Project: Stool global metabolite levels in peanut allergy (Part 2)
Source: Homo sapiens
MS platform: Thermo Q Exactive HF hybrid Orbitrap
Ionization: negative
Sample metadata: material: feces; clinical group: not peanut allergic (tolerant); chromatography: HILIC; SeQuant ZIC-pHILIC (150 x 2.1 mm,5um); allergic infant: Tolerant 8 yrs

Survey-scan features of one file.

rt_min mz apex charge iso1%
2.66 278.225 2.9e6 2 29
2.66 254.225 6.5e5 2 32
2.66 639.495 3.1e5 1 33
2.69 279.735 4.3e5 - -
2.69 653.513 3.3e5 1 41
2.69 714.507 3.3e5 1 32
2.69 571.472 3.2e5 1 36
2.71 557.457 6.0e5 1 36
2.71 367.358 5.5e5 1 30
2.74 311.295 4.2e6 1 19
2.74 341.212 3.6e6 1 18
2.74 345.243 3.6e6 1 23
2.74 277.217 1.6e6 2 26
2.74 481.299 1.6e6 1 31
2.74 339.327 1.0e6 1 27
2.74 286.222 6.0e5 2 36
2.74 655.531 3.7e5 1 34
2.74 337.311 3.4e5 - -
2.74 365.342 3.1e5 - -
2.77 339.200 4.4e6 1 19
2.77 294.619 3.4e6 2 27
2.77 255.308 2.4e6 1 23
2.77 309.280 2.2e6 1 20
2.77 343.228 2.1e6 1 17
2.77 283.180 8.1e5 1 24
2.77 331.264 7.6e5 1 28
2.77 301.627 6.2e5 2 49
2.77 281.160 5.7e5 - -
2.77 287.230 5.2e5 - -
2.80 283.264 1.4e8 1 20
2.80 311.169 1.4e7 1 13
2.80 325.184 9.9e6 1 13
2.80 297.153 5.3e6 1 16
2.80 255.161 1.9e6 - -
2.80 305.249 9.9e5 1 15
2.80 493.293 7.1e5 1 31
2.80 333.280 4.1e5 - -
2.80 106.040 3.4e5 - -
2.80 329.248 3.2e5 - -
2.80 495.309 3.1e5 1 47
